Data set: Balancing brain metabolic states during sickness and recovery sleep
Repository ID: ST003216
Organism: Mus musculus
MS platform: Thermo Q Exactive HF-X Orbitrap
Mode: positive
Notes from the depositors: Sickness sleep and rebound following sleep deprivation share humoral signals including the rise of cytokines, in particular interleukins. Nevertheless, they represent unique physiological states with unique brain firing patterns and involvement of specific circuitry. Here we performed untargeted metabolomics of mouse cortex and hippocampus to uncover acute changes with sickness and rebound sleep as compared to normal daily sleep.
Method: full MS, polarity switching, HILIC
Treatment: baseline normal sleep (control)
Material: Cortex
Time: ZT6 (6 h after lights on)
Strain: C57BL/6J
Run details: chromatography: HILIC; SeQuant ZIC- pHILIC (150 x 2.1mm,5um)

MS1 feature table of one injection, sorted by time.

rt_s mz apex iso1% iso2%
104 384.0605 7.2e5 - -
104 327.2012 7.1e5 - -
106 544.3395 4.2e6 35 -
106 184.0733 2.2e6 - -
106 520.3397 1.6e6 - -
106 343.0340 1.4e6 - -
106 287.3048 8.3e5 - -
106 410.2382 5.7e5 - -
106 329.0047 5.6e5 - -
107 256.1308 3.0e6 - -
107 283.1754 1.3e6 - -
107 133.0648 9.2e5 - -
107 232.1906 8.5e5 - -
107 165.0312 6.4e5 - -
107 163.1117 5.8e5 - -
107 191.1067 5.5e5 - -
108 172.1332 5.6e6 14 -
108 346.2220 3.7e6 - -
108 370.2948 3.3e6 - -
108 494.3238 2.9e6 - -
108 256.1753 2.5e6 - -
108 185.1285 2.2e6 - -
108 206.1750 2.1e6 - -
108 124.0831 1.1e6 - -
108 238.1201 1.0e6 - -
108 186.1489 9.7e5 - -
108 207.1240 9.3e5 - -
108 130.1227 7.6e5 - -
108 108.0807 7.2e5 - -
108 313.1755 6.6e5 - -
108 144.0808 4.6e5 - -
108 185.1535 3.8e5 - -
109 156.1383 4.8e6 - -
109 239.1487 4.5e6 - -
109 343.2952 3.5e6 - -
109 98.0713 2.5e6 - -
109 98.0964 2.4e6 - -
109 170.1175 2.2e6 - -
109 166.0975 2.0e6 - -
109 240.2320 1.9e6 - -
109 116.1070 1.8e6 - -
109 101.0709 1.8e6 - -
109 151.0965 1.6e6 - -
109 172.0968 1.5e6 - -
109 275.0676 1.5e6 - -
109 193.1567 1.4e6 - -
109 188.1281 1.4e6 - -
109 176.1281 1.3e6 - -
109 299.1486 1.2e6 - -
109 141.0659 1.2e6 - -
109 165.1135 1.1e6 - -
109 473.2640 1.1e6 - -
109 183.1016 1.0e6 - -
109 227.1276 9.5e5 - -
109 186.1124 9.3e5 - -
109 142.1228 8.4e5 - -
109 167.1066 7.6e5 - -
109 143.0703 7.2e5 - -
109 187.0964 6.6e5 - -
109 151.0754 6.2e5 - -
109 510.3552 6.0e5 - -
109 228.1229 6.0e5 - -
109 171.1016 5.2e5 - -
109 210.1489 4.4e5 - -
109 361.3217 4.1e5 - -
109 117.0910 3.7e5 - -
110 204.0532 1.9e6 - -
110 202.1072 1.4e6 - -
110 147.0804 8.9e5 - -
110 144.1019 7.9e5 - -
110 144.0655 6.4e5 - -
110 142.0863 5.8e5 - -
110 155.0702 4.4e5 - -
111 239.1058 1.6e6 - -
111 232.1542 1.5e6 - -
111 212.1193 1.1e6 - -
111 116.0706 6.8e5 - -
111 106.0862 6.6e5 - -
111 212.1027 4.7e5 - -
111 249.1847 3.8e5 - -
111 206.1023 3.5e5 - -
112 224.1280 3.4e6 13 -
112 369.3512 1.4e6 36 -
112 148.0968 5.7e5 - -
112 304.2479 3.7e5 - -
112 205.0860 2.4e5 - -
113 176.9712 2.9e6 - -
113 130.0863 2.1e6 - -
113 125.0362 1.5e6 - -
113 130.0499 1.4e6 - -
113 111.1168 6.4e5 - -
113 168.0688 5.4e5 - -
113 198.9531 4.5e5 - -
113 120.0655 3.6e5 - -
113 521.2159 2.9e5 - -
115 210.1336 5.1e6 - -
115 213.0948 1.2e6 - -
115 462.3784 4.8e5 - -
115 220.1821 3.2e5 - -
115 429.0883 2.8e5 - -
